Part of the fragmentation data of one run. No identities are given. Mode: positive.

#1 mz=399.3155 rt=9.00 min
{"mz": [90.9756, 120.9772, 128.9487, 141.0925, 154.0595, 184.8877, 190.0171, 197.0741, 213.0594, 215.0193, 227.1083, 231.0572, 252.8758, 263.9392, 269.0752, 284.8140, 290.0807, 295.8951, 344.1347, 382.3839, 397.1834, 397.2938],
 "abundance": [37, 27, 23, 34, 36, 100, 22, 25, 23, 30, 23, 29, 30, 23, 36, 24, 33, 25, 25, 26, 44, 32]}

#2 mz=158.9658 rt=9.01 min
{"mz": [90.9776, 108.9913],
 "abundance": [100, 6]}

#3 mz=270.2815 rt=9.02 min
{"mz": [132.9844, 148.0841, 170.1135, 172.0853, 230.1398, 231.1143, 270.2813],
 "abundance": [5, 7, 8, 7, 8, 5, 100]}

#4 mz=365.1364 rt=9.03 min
{"mz": [90.9710, 135.0048, 158.9536, 159.9637, 163.9102, 164.8933, 168.0364, 184.1312, 184.8472, 184.8890, 195.9708, 218.0477, 226.9560, 233.9440, 244.1480, 252.8812, 253.9285, 296.0912, 297.0054, 311.1812, 363.1176, 365.1372],
 "abundance": [4, 4, 10, 6, 5, 5, 5, 4, 4, 13, 5, 5, 9, 4, 5, 6, 7, 4, 6, 5, 5, 100]}

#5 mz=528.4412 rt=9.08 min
{"mz": [80.9521, 87.0907, 100.0823, 101.0756, 104.1051, 123.0388, 131.9755, 156.0963, 190.9044, 218.9561, 226.9497, 254.0484, 263.9555, 292.1592, 324.8986, 340.7866, 391.2205, 525.2657, 525.3532, 525.8573, 526.3548, 528.4406],
 "abundance": [9, 6, 5, 11, 5, 5, 5, 5, 12, 7, 23, 6, 6, 6, 6, 7, 7, 8, 18, 36, 21, 100]}

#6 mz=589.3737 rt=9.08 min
{"mz": [128.9163, 167.0507, 169.0320, 226.9555, 336.9373, 352.8044, 368.9558, 549.3129, 553.8517, 587.4095, 587.5489],
 "abundance": [2, 2, 2, 2, 2, 2, 4, 2, 2, 3, 100]}

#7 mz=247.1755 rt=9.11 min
{"mz": [95.0508, 124.0868, 125.0879, 148.0881, 149.0891, 187.0966, 190.1010, 200.0994, 205.1173, 205.1460, 206.1336, 219.0873],
 "abundance": [3, 100, 13, 7, 4, 3, 2, 3, 3, 3, 10, 3]}

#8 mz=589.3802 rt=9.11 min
{"mz": [85.0320, 87.0450, 107.9662, 126.0566, 158.9554, 168.0393, 190.0247, 200.1218, 203.1281, 207.1121, 216.9214, 226.9523, 255.9253, 284.9091, 288.9470, 295.8858, 346.7868, 397.1830, 545.1085, 587.2554, 587.5477, 589.3851],
 "abundance": [4, 4, 3, 3, 3, 3, 4, 3, 3, 3, 4, 4, 3, 3, 3, 4, 3, 3, 3, 3, 100, 14]}

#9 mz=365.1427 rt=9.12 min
{"mz": [90.9766, 99.0466, 107.9683, 158.9636, 162.9962, 168.0452, 184.8878, 195.0762, 197.0541, 222.8466, 225.1359, 226.9535, 227.9666, 229.9630, 237.1055, 251.0839, 252.8807, 253.9039, 279.1540, 346.3334, 363.2527, 365.1391],
 "abundance": [15, 5, 5, 30, 5, 6, 9, 5, 6, 5, 6, 36, 7, 4, 4, 5, 10, 7, 5, 5, 4, 100]}

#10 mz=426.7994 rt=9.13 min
{"mz": [80.9436, 85.0943, 89.0613, 90.9740, 114.1370, 135.0796, 147.0120, 151.0770, 158.9620, 164.1181, 165.0918, 180.1089, 205.1210, 205.1665, 223.0919, 226.9506, 289.2214, 324.8148, 371.1578, 424.2529, 425.2056, 425.2841],
 "abundance": [12, 14, 12, 27, 12, 13, 12, 15, 29, 15, 100, 13, 30, 12, 22, 17, 12, 13, 19, 13, 25, 14]}

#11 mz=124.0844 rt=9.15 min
{"mz": [83.0601, 107.0624, 124.0871],
 "abundance": [2, 1, 100]}

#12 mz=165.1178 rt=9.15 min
{"mz": [97.0752, 107.0590, 123.0623, 124.0554, 124.0868, 125.0801, 147.0519, 148.0847],
 "abundance": [4, 13, 3, 11, 100, 4, 3, 11]}

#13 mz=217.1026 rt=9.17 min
{"mz": [80.9331, 80.9493, 82.9448, 90.9773, 105.0024, 131.0541, 148.0853, 159.0570, 162.0956, 168.0734, 175.1003, 189.1156, 190.1348, 217.1050],
 "abundance": [5, 13, 8, 11, 2, 2, 4, 2, 3, 2, 4, 3, 3, 100]}

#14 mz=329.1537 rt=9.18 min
{"mz": [90.9758, 105.0024, 108.9848, 115.0740, 117.9614, 149.0607, 170.0258, 183.0618, 197.0793, 207.1191, 207.1688, 208.1254, 218.1362, 243.1526, 255.1196, 268.2733, 271.0593, 271.1630, 273.1710, 287.0814, 327.1687, 329.1567],
 "abundance": [37, 12, 6, 10, 5, 8, 7, 5, 6, 15, 5, 7, 7, 6, 6, 5, 6, 5, 5, 6, 5, 100]}

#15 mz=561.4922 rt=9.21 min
{"mz": [90.9777, 158.9611, 226.9570, 235.9616, 237.1021, 281.3061, 282.2795, 309.2865, 310.3050, 314.0526, 333.2796, 515.3228, 558.2098, 558.3954, 558.5023, 559.0426, 559.3093, 559.3815, 559.4573, 559.5191, 559.8708, 561.4894],
 "abundance": [19, 18, 14, 10, 9, 11, 24, 9, 13, 10, 9, 13, 10, 10, 10, 14, 11, 100, 18, 69, 14, 75]}

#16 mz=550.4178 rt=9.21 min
{"mz": [105.0701, 143.0840, 147.0178, 160.0483, 162.0851, 175.1325, 179.1093, 190.9070, 215.1470, 244.1590, 245.2306, 252.2731, 268.2567, 298.3474, 337.0988, 389.2703, 424.9679, 504.9640, 536.5131, 547.4255, 548.3521, 548.3984],
 "abundance": [77, 47, 70, 58, 56, 46, 70, 63, 49, 63, 58, 53, 56, 100, 70, 58, 51, 47, 81, 53, 49, 74]}

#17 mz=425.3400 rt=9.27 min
{"mz": [85.1016, 87.9786, 90.9789, 97.0685, 109.0650, 121.0647, 123.0376, 177.0882, 181.0830, 191.0155, 195.1204, 237.1095, 251.1288, 252.8752, 256.1006, 273.2634, 286.9862, 295.1447, 357.1481, 378.9812, 385.3484, 423.2003],
 "abundance": [13, 16, 28, 15, 44, 13, 13, 15, 19, 13, 25, 14, 14, 14, 15, 17, 14, 33, 14, 16, 100, 23]}

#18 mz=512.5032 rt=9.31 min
{"mz": [90.9765, 99.1153, 184.8904, 222.9742, 242.2483, 251.9717, 252.2675, 270.2781, 274.9596, 283.2810, 295.8876, 295.9162, 365.1919, 369.2005, 445.1810, 476.4899, 494.4390, 494.4977, 495.4933, 510.4112, 510.8252, 512.5106],
 "abundance": [9, 8, 12, 9, 28, 10, 21, 41, 9, 10, 9, 9, 10, 8, 8, 13, 8, 100, 36, 16, 13, 85]}

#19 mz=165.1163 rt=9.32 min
{"mz": [83.0608, 84.0437, 107.0462, 107.0620, 123.0591, 123.0938, 124.0502, 124.0878, 125.0717, 136.1436, 141.0676, 145.9533, 147.0906, 148.0874, 149.0522, 150.0760],
 "abundance": [3, 3, 3, 10, 5, 7, 5, 100, 9, 4, 3, 3, 3, 5, 4, 5]}

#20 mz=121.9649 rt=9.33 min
{"mz": [119.0843, 121.9661],
 "abundance": [10, 100]}

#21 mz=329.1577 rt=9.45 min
{"mz": [90.9746, 105.0041, 124.0882, 148.0886, 149.0587, 158.9633, 159.9701, 165.1105, 184.9697, 190.9721, 197.0781, 207.1237, 240.2637, 240.9780, 254.0790, 260.0696, 261.1626, 269.1516, 289.1272, 327.1380, 327.1839, 329.1604],
 "abundance": [14, 6, 7, 3, 8, 14, 6, 4, 3, 4, 7, 11, 4, 4, 4, 5, 6, 4, 4, 5, 8, 100]}

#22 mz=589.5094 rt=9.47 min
{"mz": [135.1142, 137.1357, 154.1669, 183.1382, 225.1116, 266.2567, 271.9134, 286.1512, 311.2945, 343.1562, 418.9911, 431.0924, 455.2662, 475.8833, 504.9613, 521.3013, 560.0217, 587.2966, 587.3223, 587.4072, 587.5536, 589.5052],
 "abundance": [14, 7, 12, 8, 10, 10, 7, 8, 59, 12, 7, 9, 9, 7, 7, 10, 7, 15, 13, 8, 100, 26]}

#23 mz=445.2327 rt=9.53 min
{"mz": [123.0785, 130.9741, 161.1445, 171.1135, 190.0199, 195.9858, 197.1161, 226.2250, 259.0419, 310.2259, 315.1023, 333.1141, 341.1940, 377.2000, 399.2392, 402.9774, 411.2394, 443.2385, 443.2867, 443.3348, 443.4045, 445.2393],
 "abundance": [6, 6, 7, 7, 7, 6, 7, 6, 16, 6, 12, 7, 6, 6, 12, 8, 7, 27, 14, 100, 10, 94]}

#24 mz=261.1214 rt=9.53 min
{"mz": [82.9353, 90.9742, 145.1023, 154.0867, 161.0959, 180.0512, 186.1094, 194.1409, 203.0585, 204.1753, 207.1356, 221.1319, 245.0551],
 "abundance": [60, 100, 60, 73, 53, 44, 76, 73, 51, 58, 60, 53, 40]}

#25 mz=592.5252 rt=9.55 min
{"mz": [80.0253, 90.9798, 111.0057, 111.0817, 173.9966, 191.0147, 191.0685, 195.9732, 225.0179, 279.1402, 306.0171, 310.3176, 311.2923, 368.9556, 386.9709, 475.3560, 509.9535, 589.3974, 589.5626, 590.5363, 590.8701, 592.5286],
 "abundance": [6, 5, 5, 5, 6, 6, 6, 12, 6, 6, 5, 7, 8, 8, 5, 7, 6, 17, 16, 10, 16, 100]}

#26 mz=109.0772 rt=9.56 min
{"mz": [108.0816, 109.0777],
 "abundance": [5, 100]}

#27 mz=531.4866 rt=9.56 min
{"mz": [82.9440, 148.0118, 158.9644, 183.1030, 185.1361, 200.1015, 226.9536, 238.0698, 255.1175, 263.9570, 277.1480, 306.0047, 313.1890, 357.8707, 454.9156, 474.2820, 524.5208, 529.2543, 529.3057, 529.3640, 529.4140, 531.4891],
 "abundance": [5, 5, 24, 5, 10, 5, 62, 5, 4, 11, 5, 7, 4, 5, 6, 5, 5, 10, 5, 10, 7, 100]}

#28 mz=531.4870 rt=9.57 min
{"mz": [90.9785, 135.0770, 144.1004, 148.0064, 158.9643, 179.0723, 215.9865, 226.9555, 258.9636, 261.1692, 290.2969, 292.0104, 295.1342, 368.9689, 383.0082, 386.2428, 386.8922, 416.9542, 436.9508, 528.5298, 529.3987, 531.4893],
 "abundance": [18, 2, 3, 2, 7, 4, 2, 14, 2, 2, 2, 2, 3, 2, 3, 3, 3, 2, 4, 2, 4, 100]}

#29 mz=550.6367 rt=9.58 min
{"mz": [123.0408, 125.9407, 165.0546, 173.1345, 181.0777, 186.1221, 191.0660, 205.0370, 221.1538, 243.8296, 280.6889, 298.3219, 333.1198, 355.1451, 381.0914, 433.9200, 504.2118, 508.2726, 535.1639, 547.3621, 548.5021, 550.6298],
 "abundance": [5, 7, 6, 5, 5, 5, 7, 5, 7, 5, 5, 4, 5, 5, 5, 5, 6, 5, 6, 11, 21, 100]}

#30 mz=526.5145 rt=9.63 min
{"mz": [90.9649, 90.9817, 158.9658, 226.9520, 233.0221, 263.9643, 270.2806, 302.3050, 368.9479, 389.9883, 390.9579, 447.3477, 508.5072, 509.5048, 510.5332, 523.2578, 523.5897, 524.2807, 524.3290, 524.5952, 524.8290, 526.5178],
 "abundance": [10, 7, 15, 23, 13, 7, 21, 10, 8, 9, 7, 8, 67, 20, 9, 7, 10, 13, 28, 7, 20, 100]}

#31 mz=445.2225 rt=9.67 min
{"mz": [90.9749, 97.0952, 107.9673, 170.0134, 202.1371, 216.9076, 261.1487, 263.9631, 267.0916, 307.2015, 315.0935, 331.9453, 341.1870, 345.0968, 389.1706, 399.9233, 402.2200, 408.1459, 442.3928, 443.2269, 443.2522, 443.3337],
 "abundance": [8, 5, 5, 5, 6, 6, 5, 5, 6, 5, 4, 6, 8, 6, 5, 6, 6, 8, 8, 5, 8, 100]}

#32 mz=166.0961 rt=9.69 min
{"mz": [84.0438, 107.0591, 123.0896, 124.0870, 125.0831, 126.1065, 148.0885, 151.0141, 166.0969],
 "abundance": [2, 2, 2, 64, 5, 1, 3, 3, 100]}

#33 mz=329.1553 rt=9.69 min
{"mz": [90.9765, 101.0603, 105.0042, 121.0597, 123.0426, 124.0852, 136.0757, 137.0601, 148.0074, 149.0586, 158.9633, 163.0469, 173.9385, 183.0474, 195.1007, 207.1241, 209.0570, 228.1532, 240.1391, 283.1553, 327.1352, 329.1560],
 "abundance": [31, 6, 8, 4, 16, 5, 4, 5, 8, 17, 12, 4, 6, 5, 4, 7, 7, 4, 7, 12, 10, 100]}

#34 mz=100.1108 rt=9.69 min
{"mz": [83.0833, 100.1097],
 "abundance": [53, 100]}

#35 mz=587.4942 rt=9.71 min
{"mz": [75.9934, 87.0444, 157.1252, 159.8459, 165.0558, 195.9808, 231.1015, 245.0820, 258.1453, 263.2415, 293.0894, 335.1591, 368.9560, 397.1033, 503.3330, 505.9646, 525.5795, 583.8917, 584.3585, 584.3982, 584.5489, 585.5034],
 "abundance": [43, 40, 46, 39, 44, 39, 43, 39, 46, 40, 54, 43, 39, 39, 44, 44, 47, 53, 40, 58, 58, 100]}

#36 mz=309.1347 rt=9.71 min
{"mz": [77.0604, 87.9805, 121.0975, 137.0586, 168.0457, 172.9783, 175.9547, 213.9849, 221.1148, 238.1101, 249.0981, 253.0989, 263.0958, 268.9915, 290.9592, 307.1101, 307.1511, 307.2401, 309.1340],
 "abundance": [7, 6, 6, 7, 7, 6, 6, 6, 9, 9, 7, 8, 12, 6, 6, 15, 22, 5, 100]}

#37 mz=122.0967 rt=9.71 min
{"mz": [121.0407, 121.0828, 121.9651, 122.0689, 122.0970],
 "abundance": [8, 8, 100, 6, 66]}

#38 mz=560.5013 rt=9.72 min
{"mz": [101.0724, 109.0654, 115.0772, 123.0412, 137.0854, 158.9619, 180.1147, 184.0700, 190.0168, 226.9560, 240.0780, 323.0487, 374.2410, 425.2268, 513.3742, 514.8307, 515.3066, 557.1808, 557.2833, 557.3758, 557.5735, 560.5059],
 "abundance": [8, 5, 7, 6, 6, 9, 5, 5, 5, 10, 6, 6, 6, 5, 5, 6, 11, 6, 6, 6, 6, 100]}

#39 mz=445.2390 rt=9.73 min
{"mz": [87.9784, 125.0436, 157.0829, 172.9822, 207.1459, 226.9498, 245.0959, 263.9419, 270.1794, 295.1589, 312.3229, 331.9445, 333.1099, 341.2084, 342.1956, 389.1892, 399.2399, 442.9900, 443.1774, 443.2267, 443.3334, 445.2408],
 "abundance": [4, 4, 4, 4, 7, 4, 6, 4, 4, 6, 6, 11, 4, 6, 4, 4, 8, 6, 7, 19, 50, 100]}

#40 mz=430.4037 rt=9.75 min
{"mz": [85.1023, 90.9751, 121.0613, 127.1054, 139.1051, 149.1320, 158.9635, 165.0845, 222.9829, 223.0989, 226.9533, 228.9549, 255.0942, 269.2313, 289.2932, 308.2018, 318.0944, 333.1241, 362.8945, 427.3089, 428.3031, 430.4002],
 "abundance": [13, 19, 9, 7, 10, 8, 19, 8, 10, 7, 26, 7, 7, 7, 11, 9, 9, 7, 7, 11, 18, 100]}

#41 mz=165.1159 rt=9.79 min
{"mz": [83.0644, 107.0387, 108.0614, 119.9762, 123.0557, 123.0939, 124.0862, 125.0834, 132.0665, 139.1189, 147.0974, 148.0896, 149.0827, 165.1119],
 "abundance": [3, 2, 2, 4, 2, 7, 100, 5, 3, 3, 2, 10, 4, 31]}

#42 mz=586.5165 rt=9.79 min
{"mz": [97.0663, 169.0369, 264.2704, 267.0760, 268.3004, 280.3020, 298.3031, 299.3246, 316.3282, 331.9401, 420.8403, 439.2378, 494.8977, 565.3811, 566.5475, 567.5637, 583.4019, 584.3926, 584.4388, 584.5626, 584.9011, 586.5115],
 "abundance": [5, 6, 6, 6, 5, 5, 7, 7, 6, 7, 6, 5, 6, 9, 17, 12, 8, 8, 8, 36, 8, 100]}

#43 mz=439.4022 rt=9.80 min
{"mz": [83.0127, 87.0440, 107.9728, 125.0936, 136.0467, 144.1416, 191.0231, 191.0672, 225.0756, 226.9513, 233.0238, 239.1473, 248.0904, 257.9776, 367.2176, 369.1846, 371.3314, 423.2521, 424.3347, 437.0347, 437.1892, 439.4060],
 "abundance": [5, 9, 5, 5, 5, 5, 5, 6, 5, 7, 5, 6, 5, 5, 6, 6, 5, 5, 5, 6, 7, 100]}

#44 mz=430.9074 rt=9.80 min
{"mz": [90.9796, 130.9848, 158.9644, 161.0580, 219.0207, 220.1766, 226.9489, 227.9502, 228.9516, 235.9648, 249.1197, 275.0619, 305.1267, 315.0986, 360.9722, 362.9105, 378.2360, 428.1988, 428.2823, 428.3121, 428.3679, 429.2911],
 "abundance": [17, 6, 26, 6, 6, 9, 100, 10, 6, 6, 9, 6, 6, 6, 8, 6, 6, 6, 13, 14, 7, 40]}

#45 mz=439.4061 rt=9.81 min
{"mz": [87.0499, 101.0641, 102.0704, 103.0372, 108.1090, 148.0098, 190.0759, 191.0142, 197.0797, 216.9276, 233.0247, 251.1312, 259.0094, 285.2109, 325.1707, 326.9936, 367.1880, 370.1632, 371.1393, 437.2295, 437.2639, 439.4018],
 "abundance": [9, 9, 7, 7, 8, 8, 9, 8, 7, 7, 19, 13, 8, 8, 8, 16, 11, 11, 7, 13, 14, 100]}

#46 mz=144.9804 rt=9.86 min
{"mz": [121.9658, 123.9644, 131.9621, 144.9815],
 "abundance": [100, 4, 11, 31]}

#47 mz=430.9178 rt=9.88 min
{"mz": [80.9474, 90.9772, 126.0285, 139.0757, 144.9946, 158.9627, 190.0173, 226.9518, 235.9672, 251.9425, 252.0414, 280.9627, 294.9342, 295.8917, 315.9726, 362.9130, 389.0789, 428.2480, 428.3045, 429.2003, 429.2788, 429.3168],
 "abundance": [9, 6, 5, 6, 6, 19, 8, 100, 7, 5, 6, 7, 10, 10, 7, 6, 5, 6, 24, 6, 42, 30]}

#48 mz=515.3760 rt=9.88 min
{"mz": [90.9763, 125.0956, 147.0166, 166.0630, 208.9595, 213.9810, 251.1196, 263.9632, 266.0837, 283.1169, 331.9381, 334.2277, 386.9662, 405.2106, 408.8855, 408.9884, 446.9732, 449.2598, 512.5176, 513.4086, 513.4541, 513.5194],
 "abundance": [49, 47, 77, 60, 58, 62, 53, 100, 62, 68, 92, 68, 64, 68, 72, 64, 58, 47, 60, 96, 62, 49]}

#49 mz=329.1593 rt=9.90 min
{"mz": [90.9775, 91.9949, 105.0083, 107.0588, 124.0858, 137.0589, 149.0611, 152.9676, 158.9585, 175.9747, 183.0620, 191.0180, 197.0787, 203.0527, 207.1229, 232.1126, 240.9680, 255.1266, 283.1565, 313.2365, 327.1365, 329.1569],
 "abundance": [21, 7, 5, 6, 9, 5, 9, 5, 8, 5, 7, 11, 7, 6, 11, 5, 5, 5, 14, 5, 6, 100]}

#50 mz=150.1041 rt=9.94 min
{"mz": [82.0619, 91.0536, 106.0626, 111.0528, 133.0673, 134.0680, 143.0820, 150.1036],
 "abundance": [6, 19, 9, 5, 5, 6, 4, 100]}

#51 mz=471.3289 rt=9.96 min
{"mz": [90.9769, 105.0034, 107.9672, 123.0445, 137.0642, 169.0355, 177.1679, 216.9308, 252.8848, 257.0648, 259.0225, 293.1996, 295.8907, 323.1206, 326.1797, 335.1660, 337.1023, 400.9437, 469.2006, 469.2314, 469.2964, 471.3290],
 "abundance": [3, 6, 4, 4, 4, 9, 4, 4, 5, 3, 5, 5, 8, 4, 3, 4, 16, 4, 5, 4, 3, 100]}

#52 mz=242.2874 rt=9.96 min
{"mz": [90.9776, 107.9633, 115.9577, 145.0754, 147.0921, 157.1013, 173.0793, 173.9901, 175.0385, 177.0995, 195.9779, 201.1128, 242.2839],
 "abundance": [12, 9, 6, 7, 8, 5, 4, 6, 6, 5, 7, 7, 100]}

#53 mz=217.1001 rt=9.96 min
{"mz": [80.9476, 90.9768, 135.0661, 135.0927, 150.1167, 176.1167, 191.1232, 194.0133],
 "abundance": [92, 100, 23, 45, 16, 17, 21, 22]}

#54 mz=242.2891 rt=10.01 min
{"mz": [90.9745, 99.1159, 106.9513, 133.9389, 157.1013, 160.1033, 165.0917, 182.0916, 195.9684, 198.9583, 199.0956, 201.0855, 201.1137, 204.1052, 226.0809],
 "abundance": [40, 37, 50, 27, 63, 38, 50, 30, 100, 38, 45, 52, 43, 45, 27]}

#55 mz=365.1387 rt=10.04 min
{"mz": [90.9769, 101.0730, 121.0630, 124.0864, 158.9645, 159.9694, 161.0090, 208.1391, 213.1378, 226.9184, 226.9521, 231.9786, 233.1227, 243.1036, 265.0836, 297.1390, 304.1676, 322.9618, 323.1698, 363.1712, 363.2338, 365.1360],
 "abundance": [8, 2, 3, 2, 17, 2, 2, 2, 2, 2, 18, 2, 2, 3, 2, 2, 2, 2, 2, 3, 2, 100]}

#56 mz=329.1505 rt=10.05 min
{"mz": [90.9776, 101.0605, 105.0080, 121.0631, 135.0893, 146.0686, 148.0866, 155.0680, 158.9633, 183.1124, 195.0245, 195.9716, 205.0970, 206.1308, 211.1536, 255.1048, 269.1357, 272.9902, 283.1563, 327.1402, 327.1774, 329.1551],
 "abundance": [55, 11, 19, 11, 11, 9, 17, 8, 26, 15, 9, 9, 8, 13, 8, 9, 13, 9, 18, 9, 10, 100]}

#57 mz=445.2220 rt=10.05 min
{"mz": [137.0567, 153.0934, 155.1109, 158.9628, 165.0486, 195.9736, 207.0232, 208.0093, 211.0928, 226.9324, 233.0293, 235.1393, 271.0663, 331.9134, 331.9488, 341.1909, 380.0063, 399.2416, 442.4035, 443.2192, 443.3347, 443.3871],
 "abundance": [12, 15, 16, 14, 12, 14, 14, 18, 13, 15, 12, 12, 12, 12, 27, 21, 14, 21, 13, 22, 100, 13]}

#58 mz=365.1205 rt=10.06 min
{"mz": [82.9419, 90.9763, 158.9656, 162.9978, 193.0894, 216.9204, 222.9695, 226.9489, 227.9892, 228.9569, 232.0608, 236.9893, 264.9620, 287.8427, 295.8974, 298.9648, 345.0153, 348.0245, 348.2431, 363.1087, 363.1457, 363.1889],
 "abundance": [7, 72, 41, 19, 9, 10, 8, 100, 8, 11, 8, 13, 8, 10, 8, 8, 10, 11, 11, 8, 13, 29]}

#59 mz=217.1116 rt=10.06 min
{"mz": [80.9490, 87.9758, 90.9782, 148.9867, 176.1320, 178.0945],
 "abundance": [100, 18, 34, 13, 23, 22]}

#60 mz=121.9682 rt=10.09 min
{"mz": [82.0657, 95.0580, 103.9585, 121.9665],
 "abundance": [6, 6, 5, 100]}

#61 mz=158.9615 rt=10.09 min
{"mz": [90.9764, 117.9621, 147.0883],
 "abundance": [100, 4, 3]}

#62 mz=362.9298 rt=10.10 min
{"mz": [82.9452, 90.9772, 126.0260, 158.9392, 158.9666, 176.9738, 186.1246, 205.0406, 215.8041, 226.9496, 227.9582, 229.0809, 229.0977, 295.1121, 295.8978, 305.1708, 306.9633, 322.9588, 346.1951, 361.1460, 361.2096, 361.3484],
 "abundance": [6, 62, 5, 7, 100, 7, 5, 9, 7, 96, 5, 6, 6, 8, 5, 5, 5, 5, 5, 40, 7, 5]}

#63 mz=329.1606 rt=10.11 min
{"mz": [87.9780, 90.9764, 104.9905, 107.9740, 122.0419, 123.1185, 124.0858, 139.0393, 144.9971, 148.0835, 155.9586, 158.9637, 175.1431, 182.0547, 200.0892, 207.1221, 213.9900, 263.9626, 283.1548, 288.1370, 327.1722, 327.2061],
 "abundance": [20, 100, 37, 30, 27, 29, 32, 27, 27, 27, 30, 60, 26, 21, 24, 54, 21, 21, 21, 31, 34, 38]}

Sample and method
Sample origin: Homo sapiens
MS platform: impact
Clinical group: healthy
Time: day 6
Extract: ethanol-water (9:1)
Method: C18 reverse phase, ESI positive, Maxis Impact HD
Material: feces
Dataset: Malawi Legume Study
Accession: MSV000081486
